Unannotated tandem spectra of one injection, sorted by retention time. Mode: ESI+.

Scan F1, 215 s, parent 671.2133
139.0402 = 8%; 151.0398 = 45%; 151.0763 = 9%; 152.0431 = 4%; 161.0610 = 5%; 165.0552 = 5%; 175.0761 = 5%; 177.0556 = 59%; 178.0590 = 6%; 219.0663 = 8%; 245.0816 = 11%; 253.0868 = 4%; 285.0805 = 4%; 285.1133 = 36%; 286.1175 = 6%; 303.0876 = 100%; 304.0900 = 18%; 369.1346 = 41%; 370.1356 = 8%

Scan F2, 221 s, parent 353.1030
123.0446 = 9%; 134.9178 = 3%; 137.0239 = 5%; 147.1177 = 3%; 150.0342 = 21%; 151.0421 = 5%; 151.9462 = 4%; 159.0429 = 4%; 160.0517 = 5%; 163.0385 = 5%; 168.9655 = 3%; 177.0555 = 4%; 187.0389 = 10%; 201.0546 = 3%; 213.0894 = 4%; 219.0802 = 3%; 228.0440 = 4%; 237.0945 = 3%; 245.0828 = 4%; 265.0792 = 3%; 292.0734 = 5%; 337.0720 = 15%; 338.0777 = 17%; 353.1030 = 100%

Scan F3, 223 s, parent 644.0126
123.0440 = 7%; 139.0401 = 4%; 147.0438 = 4%; 151.0399 = 21%; 177.0555 = 5%; 181.0541 = 4%; 255.1042 = 6%; 285.0810 = 4%; 303.0855 = 100%; 304.0889 = 23%

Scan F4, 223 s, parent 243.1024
98.0591 = 11%; 98.9746 = 10%; 105.0711 = 45%; 107.0511 = 29%; 108.0524 = 10%; 120.0839 = 11%; 123.0436 = 43%; 133.0659 = 100%; 134.9930 = 10%; 140.0035 = 10%; 148.9624 = 12%; 154.0809 = 9%; 166.9744 = 17%; 172.1144 = 23%; 173.1192 = 19%; 181.9999 = 21%; 184.9838 = 24%; 200.0080 = 26%; 202.0092 = 9%; 209.0952 = 16%; 229.1828 = 9%

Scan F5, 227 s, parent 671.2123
107.9699 = 6%; 147.0434 = 5%; 151.0403 = 18%; 165.0544 = 5%; 177.0555 = 54%; 178.0609 = 6%; 193.0523 = 5%; 285.1079 = 5%; 301.1404 = 6%; 303.0874 = 100%; 303.1343 = 5%; 304.0944 = 20%; 369.1310 = 5%

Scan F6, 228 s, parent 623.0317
289.9428 = 4%; 331.9534 = 7%; 351.9616 = 5%; 393.9708 = 17%; 413.9781 = 10%; 415.9725 = 10%; 455.9892 = 14%; 457.9851 = 4%; 475.9957 = 18%; 477.9902 = 31%; 540.0060 = 83%; 541.0081 = 10%; 558.0156 = 30%; 559.0198 = 4%; 623.0323 = 100%

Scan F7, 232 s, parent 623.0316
269.9385 = 4%; 287.9478 = 4%; 289.9432 = 6%; 291.9389 = 4%; 329.9590 = 4%; 331.9543 = 11%; 351.9606 = 8%; 353.9541 = 4%; 373.9649 = 4%; 393.9706 = 17%; 395.9651 = 5%; 413.9757 = 13%; 415.9729 = 10%; 455.9880 = 16%; 457.9846 = 6%; 475.9941 = 20%; 477.9902 = 36%; 478.9885 = 4%; 540.0066 = 89%; 541.0079 = 9%; 558.0171 = 33%; 623.0322 = 100%

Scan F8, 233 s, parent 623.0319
289.9467 = 4%; 331.9553 = 8%; 351.9611 = 7%; 353.9545 = 5%; 393.9711 = 15%; 413.9775 = 12%; 415.9735 = 13%; 455.9861 = 16%; 457.9852 = 6%; 475.9942 = 19%; 477.9883 = 33%; 478.9898 = 5%; 540.0060 = 85%; 541.0089 = 9%; 558.0171 = 29%; 623.0323 = 100%

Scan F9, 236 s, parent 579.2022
89.0625 = 5%; 107.9684 = 7%; 147.0444 = 26%; 177.0542 = 23%; 213.0924 = 13%; 231.0620 = 5%; 241.0861 = 100%; 242.0932 = 18%; 255.0991 = 18%; 256.1077 = 6%; 307.0992 = 5%; 339.1265 = 21%; 413.2654 = 5%

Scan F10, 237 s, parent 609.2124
145.0280 = 9%; 147.0438 = 6%; 151.0781 = 9%; 161.0594 = 7%; 175.0764 = 8%; 177.0557 = 77%; 178.0576 = 8%; 213.0909 = 10%; 219.0657 = 6%; 241.0874 = 100%; 242.0894 = 16%; 245.0816 = 6%; 253.0843 = 7%; 285.1125 = 46%; 286.1133 = 9%; 369.1353 = 35%; 370.1360 = 7%

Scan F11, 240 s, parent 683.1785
177.0581 = 7%; 285.1148 = 9%; 315.0503 = 39%; 316.0478 = 5%; 369.1360 = 9%; 395.1114 = 5%; 413.2738 = 8%; 621.9554 = 5%; 622.0253 = 100%; 623.0311 = 12%; 624.0486 = 5%

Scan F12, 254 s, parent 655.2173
137.0591 = 4%; 145.0296 = 8%; 151.0400 = 10%; 151.0768 = 14%; 161.0600 = 11%; 175.0767 = 13%; 177.0555 = 100%; 178.0604 = 9%; 181.0499 = 10%; 203.0717 = 4%; 219.0652 = 17%; 245.0817 = 21%; 246.0839 = 6%; 253.0879 = 8%; 259.0980 = 5%; 285.1129 = 97%; 286.1168 = 16%; 287.0920 = 8%; 369.1337 = 95%; 370.1376 = 25%

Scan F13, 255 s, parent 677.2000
309.0747 = 100%; 309.1325 = 5%; 310.0749 = 21%; 391.1164 = 20%; 409.1252 = 5%; 677.1987 = 23%

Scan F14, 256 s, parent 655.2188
137.0618 = 14%; 145.0275 = 6%; 151.0389 = 5%; 151.0761 = 8%; 161.0600 = 12%; 175.0755 = 6%; 177.0554 = 100%; 178.0575 = 6%; 181.0527 = 8%; 219.0647 = 15%; 245.0804 = 11%; 285.1136 = 51%; 286.1197 = 9%; 287.0917 = 10%; 299.1274 = 4%; 369.1343 = 48%; 370.1368 = 12%; 371.1434 = 4%; 622.0280 = 5%

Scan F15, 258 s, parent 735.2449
145.0296 = 17%; 146.0317 = 8%; 177.0559 = 100%; 178.0593 = 13%; 219.0649 = 4%; 309.0736 = 6%; 622.0238 = 5%

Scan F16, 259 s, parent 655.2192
107.9644 = 5%; 151.0358 = 5%; 151.0775 = 8%; 161.0595 = 21%; 175.0770 = 19%; 177.0554 = 96%; 178.0581 = 7%; 181.0489 = 12%; 219.0643 = 18%; 245.0825 = 14%; 253.0772 = 5%; 285.1125 = 100%; 286.1136 = 10%; 287.0883 = 7%; 337.1062 = 6%; 369.1344 = 92%; 370.1409 = 24%; 622.0325 = 20%

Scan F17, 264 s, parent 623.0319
289.9445 = 5%; 331.9556 = 8%; 351.9589 = 5%; 393.9706 = 17%; 413.9771 = 10%; 415.9722 = 11%; 455.9870 = 13%; 457.9838 = 4%; 475.9942 = 15%; 477.9893 = 30%; 540.0059 = 80%; 541.0088 = 9%; 558.0170 = 29%; 559.0195 = 4%; 623.0320 = 100%

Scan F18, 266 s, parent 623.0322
289.9437 = 5%; 291.9388 = 4%; 331.9545 = 7%; 351.9613 = 7%; 353.9558 = 4%; 373.9648 = 3%; 393.9709 = 16%; 413.9775 = 11%; 415.9739 = 11%; 455.9864 = 12%; 475.9956 = 15%; 477.9912 = 28%; 478.9883 = 4%; 540.0068 = 78%; 541.0109 = 7%; 558.0179 = 29%; 623.0321 = 100%

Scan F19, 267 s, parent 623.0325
331.9542 = 9%; 351.9601 = 5%; 353.9561 = 4%; 373.9649 = 4%; 393.9708 = 17%; 413.9769 = 11%; 415.9726 = 11%; 455.9872 = 15%; 457.9846 = 5%; 475.9936 = 19%; 477.9900 = 32%; 478.9884 = 4%; 540.0062 = 88%; 541.0092 = 8%; 558.0162 = 33%; 559.0200 = 4%; 623.0322 = 100%

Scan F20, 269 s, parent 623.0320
289.9436 = 5%; 291.9409 = 4%; 331.9528 = 7%; 333.9503 = 4%; 351.9612 = 7%; 393.9705 = 17%; 413.9768 = 12%; 415.9736 = 13%; 455.9870 = 15%; 457.9877 = 5%; 475.9940 = 19%; 477.9892 = 32%; 478.9888 = 4%; 540.0059 = 84%; 541.0103 = 9%; 558.0173 = 30%; 623.0319 = 100%

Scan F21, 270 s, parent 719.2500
145.0286 = 21%; 147.0442 = 35%; 177.0557 = 100%; 178.0587 = 12%; 229.0836 = 5%; 231.0652 = 22%; 232.0723 = 4%; 257.0824 = 13%; 259.0966 = 5%; 351.1206 = 7%; 369.1363 = 5%; 622.0251 = 5%; 644.0141 = 4%

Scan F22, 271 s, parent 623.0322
289.9431 = 5%; 331.9533 = 9%; 351.9626 = 7%; 393.9711 = 17%; 395.9663 = 4%; 413.9771 = 13%; 415.9727 = 12%; 455.9877 = 14%; 457.9822 = 5%; 475.9944 = 16%; 477.9889 = 29%; 478.9837 = 4%; 540.0061 = 83%; 541.0092 = 8%; 558.0178 = 27%; 559.0206 = 4%; 623.0317 = 100%

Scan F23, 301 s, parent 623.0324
289.9449 = 6%; 331.9545 = 12%; 333.9494 = 4%; 351.9613 = 7%; 353.9546 = 4%; 393.9712 = 19%; 395.9684 = 4%; 413.9770 = 13%; 415.9729 = 13%; 455.9871 = 16%; 457.9819 = 5%; 475.9955 = 19%; 477.9904 = 31%; 478.9935 = 4%; 540.0065 = 83%; 541.0085 = 8%; 558.0167 = 29%; 559.0166 = 4%; 623.0329 = 100%

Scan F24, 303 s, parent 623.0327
287.9470 = 4%; 289.9437 = 5%; 291.9383 = 4%; 331.9545 = 9%; 351.9597 = 5%; 353.9567 = 4%; 393.9709 = 17%; 413.9769 = 12%; 415.9718 = 11%; 455.9873 = 13%; 457.9846 = 5%; 475.9927 = 19%; 477.9899 = 33%; 478.9908 = 4%; 540.0065 = 78%; 541.0105 = 8%; 558.0174 = 30%; 559.0198 = 3%; 623.0322 = 100%

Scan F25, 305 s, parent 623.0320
289.9451 = 3%; 290.9260 = 4%; 331.9548 = 7%; 351.9603 = 7%; 353.9565 = 5%; 373.9641 = 4%; 393.9723 = 17%; 413.9780 = 12%; 415.9734 = 11%; 455.9877 = 17%; 457.9829 = 5%; 475.9946 = 18%; 477.9902 = 32%; 478.9851 = 4%; 540.0068 = 81%; 541.0085 = 10%; 558.0162 = 28%; 559.0221 = 4%; 623.0324 = 100%

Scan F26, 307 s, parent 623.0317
289.9433 = 4%; 331.9538 = 7%; 351.9587 = 5%; 353.9560 = 4%; 393.9714 = 18%; 395.9707 = 4%; 413.9770 = 11%; 415.9728 = 14%; 455.9865 = 18%; 457.9837 = 5%; 475.9941 = 20%; 477.9893 = 33%; 478.9926 = 4%; 540.0063 = 88%; 541.0091 = 9%; 558.0158 = 31%; 623.0322 = 100%

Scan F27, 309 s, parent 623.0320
287.9480 = 4%; 289.9437 = 5%; 331.9537 = 7%; 351.9598 = 6%; 353.9566 = 4%; 393.9708 = 17%; 413.9778 = 12%; 415.9714 = 11%; 455.9875 = 14%; 457.9859 = 5%; 475.9942 = 19%; 477.9896 = 31%; 478.9856 = 4%; 540.0057 = 76%; 541.0095 = 8%; 558.0162 = 33%; 559.0204 = 4%; 623.0317 = 100%

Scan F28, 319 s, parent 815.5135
727.4702 = 4%; 815.5131 = 100%

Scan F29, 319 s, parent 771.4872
107.9682 = 4%; 133.0860 = 3%; 519.2532 = 3%; 771.4880 = 100%

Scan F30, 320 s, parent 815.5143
727.4580 = 4%; 815.5159 = 100%

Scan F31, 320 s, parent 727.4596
107.9656 = 2%; 176.0751 = 2%; 211.0922 = 2%; 337.1047 = 7%; 727.4612 = 100%

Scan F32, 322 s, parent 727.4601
337.1095 = 2%; 381.9511 = 1%; 727.4618 = 100%

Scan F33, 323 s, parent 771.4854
107.9662 = 5%; 181.0854 = 5%; 189.0147 = 4%; 413.2663 = 5%; 771.4885 = 100%

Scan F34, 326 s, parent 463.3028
127.0370 = 4%; 463.3033 = 100%

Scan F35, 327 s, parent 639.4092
107.9671 = 7%; 110.0814 = 3%; 333.0653 = 4%; 338.1134 = 5%; 621.1615 = 16%; 639.4088 = 100%

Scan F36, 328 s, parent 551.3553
107.9664 = 7%; 178.0029 = 4%; 251.0572 = 4%; 307.1107 = 4%; 363.1768 = 11%; 551.3552 = 100%

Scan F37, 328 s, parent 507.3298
107.9686 = 13%; 507.3298 = 100%

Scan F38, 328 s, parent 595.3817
107.9678 = 10%; 287.0562 = 12%; 310.3091 = 4%; 595.3821 = 100%

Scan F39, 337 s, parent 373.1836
109.0663 = 7%; 133.1079 = 6%; 135.0793 = 5%; 139.0219 = 40%; 147.0779 = 8%; 149.0969 = 18%; 150.1033 = 7%; 153.0386 = 30%; 154.0428 = 7%; 155.0336 = 4%; 160.0877 = 8%; 161.0976 = 24%; 162.1051 = 29%; 163.1030 = 5%; 167.0552 = 9%; 177.0864 = 6%; 178.1021 = 9%; 179.1033 = 7%; 181.0713 = 12%; 191.1055 = 4%; 193.0675 = 10%; 195.0850 = 100%; 196.0893 = 22%; 209.0660 = 8%; 244.0526 = 7%; 331.1750 = 5%; 343.1328 = 4%; 358.1650 = 6%; 373.1830 = 31%

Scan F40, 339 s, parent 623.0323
289.9427 = 6%; 331.9546 = 7%; 333.9513 = 5%; 351.9606 = 8%; 353.9549 = 5%; 393.9705 = 18%; 413.9776 = 11%; 415.9739 = 12%; 455.9877 = 17%; 457.9832 = 5%; 475.9932 = 19%; 477.9896 = 33%; 478.9892 = 5%; 540.0057 = 84%; 541.0081 = 11%; 558.0179 = 33%; 559.0203 = 4%; 623.0321 = 100%

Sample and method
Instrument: impact HD
Material: mixture of 33 dietary reference standards
Run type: standard
Data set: Mixture of 33 substrates commonly found in diet - Stability test
